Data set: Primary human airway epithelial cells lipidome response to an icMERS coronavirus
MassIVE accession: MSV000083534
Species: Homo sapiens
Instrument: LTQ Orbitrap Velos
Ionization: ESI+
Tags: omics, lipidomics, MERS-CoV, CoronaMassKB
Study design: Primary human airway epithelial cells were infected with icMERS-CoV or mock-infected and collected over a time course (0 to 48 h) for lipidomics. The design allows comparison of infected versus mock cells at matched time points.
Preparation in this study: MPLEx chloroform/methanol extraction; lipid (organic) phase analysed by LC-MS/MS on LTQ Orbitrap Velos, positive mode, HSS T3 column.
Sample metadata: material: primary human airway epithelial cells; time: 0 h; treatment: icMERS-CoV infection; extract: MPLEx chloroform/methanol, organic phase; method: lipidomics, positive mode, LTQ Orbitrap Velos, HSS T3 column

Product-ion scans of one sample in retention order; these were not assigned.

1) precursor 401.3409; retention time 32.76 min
strong (>30%): 383.3872
medium (5-30%): 365.3735 257.2227
weak (<5%): 271.2033 203.1527 275.2451

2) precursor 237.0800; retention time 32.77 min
strong (>30%): 195.0358 116.9679
medium (5-30%): 237.0829 134.9784

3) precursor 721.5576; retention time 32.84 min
strong (>30%): 703.5919 704.5443 363.3222 437.2576 663.5801 533.4160
medium (5-30%): 647.6227 702.6814

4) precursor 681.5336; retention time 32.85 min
strong (>30%): 323.2249 341.2353
medium (5-30%): 681.5324 397.2618 651.5544
weak (<5%): 359.2452 95.0853 415.2711

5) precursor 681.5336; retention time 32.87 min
strong (>30%): 323.2568 397.2629 663.5954
medium (5-30%): 651.6472 625.7159 664.5547 324.2386 398.2387 415.2901
weak (<5%): 341.1908 379.3771 623.5067

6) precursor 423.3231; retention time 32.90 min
strong (>30%): 382.2256 405.2961
medium (5-30%): 319.3210 406.3240 363.2503 140.1368
weak (<5%): 126.9843 365.2460 333.3422 113.0956 375.4405 349.4189

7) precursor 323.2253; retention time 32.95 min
strong (>30%): 305.2993
medium (5-30%): 306.2928 277.3216 287.2776 123.1008 97.1323 111.1162 137.1134 83.0887 263.2449 295.3120 109.1128 265.2907 197.1891 267.3186 95.1227 195.1598 281.3468

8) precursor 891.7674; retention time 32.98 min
strong (>30%): 607.4990 873.5568
medium (5-30%): 874.5691 804.6104 789.5836 491.3199 833.7058 832.7562 847.7515 831.6227 717.5890 855.7428 606.2605 778.8652 608.4313 806.7711 479.2932
weak (<5%): 805.7272

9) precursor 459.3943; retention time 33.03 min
strong (>30%): 441.3788 442.4096 403.3619 401.2931
medium (5-30%): 175.0210 400.3496 402.2061 399.3064 415.4161 423.3440 431.4913 339.3264 413.4156 340.4106 450.2934 137.1333 424.4415 404.2488

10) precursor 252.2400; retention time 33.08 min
strong (>30%): 180.1146 138.0761
medium (5-30%): 153.1028 140.1012 195.1365 155.1124
weak (<5%): 113.0981 180.8484

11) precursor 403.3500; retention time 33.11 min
strong (>30%): 384.3808 385.3618 366.3341 367.3372
medium (5-30%): 272.2883 175.1410 356.4275 176.1408 286.3117
weak (<5%): 365.4449 386.2305 258.2617 273.2319 343.3166 177.2059 342.2759 246.2640 230.2107

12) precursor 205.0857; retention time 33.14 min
strong (>30%): 163.0165 149.0167 187.2382 147.0481 188.1767
medium (5-30%): 164.0446 145.0405 121.1486 161.1327 135.1531 119.1153 104.0907 95.1246
weak (<5%): 105.0758 177.0840 159.1741

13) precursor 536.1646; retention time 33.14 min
strong (>30%): 299.0610 281.0504 149.0445 415.0354
medium (5-30%): 344.9756 167.0550 359.0278 223.0630 221.0839 341.0171 239.0942
weak (<5%): 225.0423 503.1086

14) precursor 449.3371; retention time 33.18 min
strong (>30%): 431.3953
medium (5-30%): 393.2483 391.4037 389.3405 413.4363 432.2991 433.0511 347.0836 375.3640 403.4444 407.4017
weak (<5%): 417.3941 365.1106 386.2342 363.2882 373.3605 109.0973 153.1730

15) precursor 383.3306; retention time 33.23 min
strong (>30%): 323.2431 365.2661
medium (5-30%): 324.2216 355.4025 366.3415 327.2911 283.3454 341.3496
weak (<5%): 123.0707 342.2100 347.2949 299.2643 257.2803 243.1014

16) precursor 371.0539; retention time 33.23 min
strong (>30%): 195.0356
medium (5-30%): 116.9678 340.3569 268.9495 310.9963 329.0068
weak (<5%): 341.3602

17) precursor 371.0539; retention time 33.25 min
strong (>30%): 328.9863 353.2216 340.3572 352.3853
medium (5-30%): 195.0617 355.1352 259.2511 341.3605 325.3933 295.0400 315.2648 354.2747 313.2190 324.3809 335.3852 147.0647 322.3069 342.4255

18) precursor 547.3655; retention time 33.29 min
strong (>30%): 529.3720 530.4208
medium (5-30%): 489.3479 487.3476 491.3094 462.1903 501.5709 511.6507 490.3491 473.4306 503.2323 505.3720 488.4557
weak (<5%): 538.9673 538.3647 503.9699 417.4451 463.4401

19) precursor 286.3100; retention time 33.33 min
strong (>30%): 268.2572 286.3085
medium (5-30%): 269.2312 244.1677 226.0195
weak (<5%): 258.2470 229.1459 177.1248 97.1343

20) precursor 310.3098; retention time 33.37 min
strong (>30%): 293.2524 275.2716
medium (5-30%): 292.1747 212.1759 226.1851 198.2080
weak (<5%): 240.2159 123.1494 156.1152 163.1981 191.1740

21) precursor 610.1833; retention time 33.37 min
strong (>30%): 355.0694 285.0091
medium (5-30%): 221.0839 299.0611 149.0445 239.0945 281.0505 415.0356 418.9947 400.9838 167.0550 344.9754

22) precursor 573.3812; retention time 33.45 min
strong (>30%): 555.4894 515.5831 556.5344 554.5335
medium (5-30%): 513.3167 537.4823 516.4010 487.6814 409.4482 564.1029 457.3175 511.4241 512.4265 461.4824 488.5567 369.3413 529.4552 497.4000

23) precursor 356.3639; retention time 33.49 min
strong (>30%): 338.3555 339.2177
medium (5-30%): 296.3621 328.3654 295.2415 310.3855 90.0836 282.2198 320.2608 103.0953
weak (<5%): 300.1927 267.1934 312.2953 324.3639 175.1720 176.1733

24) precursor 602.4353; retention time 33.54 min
strong (>30%): 515.3987 585.4481
medium (5-30%): 584.5085 583.6864 544.7522 517.0342 567.5220 542.2695 593.8498
weak (<5%): 543.3885 415.2447

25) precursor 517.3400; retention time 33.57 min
strong (>30%): 405.2087 461.2717 404.2063
medium (5-30%): 460.2689 348.1436 349.1461 517.3349 403.2025
weak (<5%): 347.1403

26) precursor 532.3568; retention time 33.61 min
strong (>30%): 476.3892 515.3436 514.4534 496.9398 475.3127 472.4438
medium (5-30%): 447.4593 473.2963 523.6933 489.4156 491.2834 327.1827 404.9867 487.4303 446.3996 459.4713 524.6254 474.3833

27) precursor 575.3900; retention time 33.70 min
strong (>30%): 557.4488 516.3983 515.4070 517.4343
medium (5-30%): 530.4170 558.3158 441.2473 487.4925 556.6077 463.3845 490.5399 539.4524 371.0486 513.5807 474.9653 499.4670 459.4293 558.9528

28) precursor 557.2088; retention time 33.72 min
strong (>30%): 540.0219
medium (5-30%): 183.1375 339.9550
weak (<5%): 538.2974

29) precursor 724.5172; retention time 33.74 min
strong (>30%): 210.1508 255.2549
medium (5-30%): 171.0843 707.6281 706.6097 630.6335 664.4093 210.8236 689.5962 627.7589 626.7612 196.2050 639.3004
weak (<5%): 666.5743 199.1497 665.2821 688.6671 256.1361

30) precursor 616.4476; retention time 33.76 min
strong (>30%): 599.5582 515.4332 598.4153 517.4379
medium (5-30%): 516.6807 556.4442 529.4473 608.3311 503.5197 531.2867 581.6190 573.4138 584.5126 558.5327 477.4135 518.6190 530.4700 580.4875

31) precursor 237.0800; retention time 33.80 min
strong (>30%): 195.0360 116.9680
medium (5-30%): 237.0831 134.9785

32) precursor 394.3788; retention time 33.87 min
strong (>30%): 376.4004 377.3606
medium (5-30%): 336.3362 358.2277 335.3737 310.1537 349.2455 240.0717 137.1101 309.0881 337.1674 338.3470
weak (<5%): 296.2637 109.1179 151.9995 348.3779 282.2243 204.0441

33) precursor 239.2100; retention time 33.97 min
strong (>30%): 221.1550 182.1485 222.1337
medium (5-30%): 124.0967 196.1124 139.1533 167.1147 138.0786 164.1699 166.1158 140.1624
weak (<5%): 125.0727 133.0825 197.1314 203.1248 179.0992

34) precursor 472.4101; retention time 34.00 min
strong (>30%): 455.3852 417.3158 347.2815 456.3467 346.2320
medium (5-30%): 413.4034 357.2697 389.2813 429.4445 437.2117 415.3025 414.3093 418.2802 438.4116 235.1404 457.2185 252.1353 356.4109

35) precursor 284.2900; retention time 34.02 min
strong (>30%): 266.3074 267.1203
medium (5-30%): 166.1714 239.2790 226.1800 242.1868 257.8068 225.2252 240.1539 184.2328 252.2317 267.9732
weak (<5%): 168.0927 178.2175 123.1366 132.9449 130.1552 193.1834

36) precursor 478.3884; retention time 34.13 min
strong (>30%): 460.4564 391.2679 461.3221 443.3945
medium (5-30%): 459.5297 442.4335 375.2540 433.3318 422.3418 432.2108 420.3722 469.4315 448.8009 376.9198 177.1549 378.2515 393.1904 137.0743

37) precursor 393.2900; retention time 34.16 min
strong (>30%): 281.1382 149.0100 150.0161 280.1370 375.3536 151.0333 113.0882
medium (5-30%): 335.3116 114.0974 279.1624 71.0687 263.0779 262.1362 168.0036 166.9886 169.0119 261.0865 351.4070

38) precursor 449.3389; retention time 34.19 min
strong (>30%): 431.3869
medium (5-30%): 432.2869 389.2917 390.3517 391.4747 318.8741 181.1156 413.2869 306.2731 285.2610
weak (<5%): 375.4624 111.1235 421.4571 239.1399 289.3128 403.4102 405.2361 149.1389

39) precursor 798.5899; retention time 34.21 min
strong (>30%): 780.6127
medium (5-30%): 739.6381 740.6643 700.8311 763.7655 390.2729 657.6217 713.3713 742.4417 688.4093 781.6689 738.7026 762.6434 613.6367 670.5950 749.1764 755.8362 539.7825

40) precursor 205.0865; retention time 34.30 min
strong (>30%): 149.0450 187.1593
medium (5-30%): 163.1420 135.1364 104.1294 163.9879 109.0623 105.0953 177.0630 188.2213 188.8607 121.1033
weak (<5%): 147.0479 122.0064

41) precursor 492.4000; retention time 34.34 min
strong (>30%): 475.4815 432.3097 434.4689 393.4084
medium (5-30%): 450.3442 414.3783 473.8627 457.4233 377.0100 392.1914 373.3512 456.5461 407.1858 429.2021 433.3023 435.4082 436.3561 379.7041

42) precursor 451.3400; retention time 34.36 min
strong (>30%): 433.4235
medium (5-30%): 434.4251 392.3171 391.2320 415.3724 378.3984 393.2988
weak (<5%): 123.1501 363.2390 151.1963 311.2424 349.0479 329.2845 335.2975 351.4095 165.1852 193.1937 287.2606

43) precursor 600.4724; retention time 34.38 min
strong (>30%): 583.4958 582.4640
medium (5-30%): 540.2474 415.4157 565.5257 515.1157 557.3100 584.2469 502.6002 555.6232 542.3737 414.3029 372.2503
weak (<5%): 564.4130 544.4153 453.5203 516.2418 527.8065

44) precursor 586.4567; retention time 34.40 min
strong (>30%): 568.4099 586.4645 569.3425
medium (5-30%): 501.4320 528.4639 530.4073 502.3680 499.3606 526.3282 429.4494 543.2818 550.3432 551.4009 196.1377 510.4471 481.3814 529.3616 527.1321

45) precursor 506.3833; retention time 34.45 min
strong (>30%): 488.5160 489.4714
medium (5-30%): 445.7195 446.5175 497.3764 433.3923 421.0483 470.4446 237.2691 471.7539 350.1369 448.4194 443.3807 463.1149 432.3953 498.2466 394.7063
weak (<5%): 395.3304

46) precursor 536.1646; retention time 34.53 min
strong (>30%): 299.0610 281.0504 149.0445 415.0355
medium (5-30%): 344.9757 167.0550 359.0275 221.0840 223.0630 341.0169 239.0946

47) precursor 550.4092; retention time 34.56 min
strong (>30%): 136.0614
medium (5-30%): 268.1040 221.0838 386.3278 311.2967 491.4567 225.0435 128.9530 184.0722
weak (<5%): 284.9002 299.0590

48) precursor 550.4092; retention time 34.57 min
strong (>30%): 532.4311 533.3455 268.1250
medium (5-30%): 491.3582 541.4222 490.4331 514.8463 464.8826 418.4890 369.2728 518.5403 492.6933 239.2891 221.0715 386.3652 542.0742 515.5737 136.1599

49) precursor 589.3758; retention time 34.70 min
strong (>30%): 571.4071 530.5360 529.4744
medium (5-30%): 531.6664 572.4126 419.3665 504.3158 545.1781 553.3742 431.4215 527.4356 543.5021 515.5251 473.2988 477.3788 514.1512 502.3015 459.4115

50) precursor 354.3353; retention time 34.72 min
strong (>30%): 103.0794 175.1032 337.2620 336.3377
weak (<5%): 318.3850 267.2156

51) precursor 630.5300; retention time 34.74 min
strong (>30%): 518.4274
medium (5-30%): 476.4467 475.3980
weak (<5%): 531.5052 519.3997

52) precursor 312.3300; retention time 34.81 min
strong (>30%): 294.2990
medium (5-30%): 256.3034 266.2875 227.2252 295.2345 268.2296 251.2395 242.2965 255.2593 267.1870 228.2735 252.2082 276.2916 170.2228 185.1626 284.3124 139.0421 240.1118

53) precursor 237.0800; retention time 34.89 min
strong (>30%): 195.0358 116.9678
medium (5-30%): 237.0827 134.9783

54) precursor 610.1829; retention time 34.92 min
strong (>30%): 355.0693
medium (5-30%): 285.0090 221.0839 299.0610 149.0445 239.0945 281.0503 400.9841 415.0358 418.9947 167.0551
weak (<5%): 344.9757

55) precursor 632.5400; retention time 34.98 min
strong (>30%): 520.4600 519.4680
medium (5-30%): 477.4727 478.4750 518.4969 476.4578
weak (<5%): 521.2083 617.6151

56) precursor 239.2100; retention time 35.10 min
strong (>30%): 221.1453 222.1386 182.1407
medium (5-30%): 124.0445 196.1042 167.1194 138.0488 139.0495 164.1315 166.1346 140.0958 125.0982
weak (<5%): 179.1379 181.2027 197.0828 133.0679

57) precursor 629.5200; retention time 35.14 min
strong (>30%): 518.4533 517.4727
medium (5-30%): 476.4598 475.4589 543.4890 611.6176 615.4982 431.3738 363.2848
weak (<5%): 599.5980 501.5569 364.2862

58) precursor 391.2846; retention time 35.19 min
strong (>30%): 279.0907 148.9857 113.0672
medium (5-30%): 261.0107 166.9635 71.0908
weak (<5%): 373.3243

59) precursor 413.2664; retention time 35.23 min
strong (>30%): 301.0913 395.3009
medium (5-30%): 394.4308 396.4081 302.0595 269.1859 357.2928 313.2333 353.2783
weak (<5%): 189.0354 171.0598 267.2707 287.2298 371.2956 327.8663 245.0514 255.2867 377.3583

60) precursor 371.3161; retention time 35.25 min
strong (>30%): 259.1752
medium (5-30%): 128.9749 241.1482 147.0238 353.3256 111.0234 329.1499
weak (<5%): 352.3608 335.3160
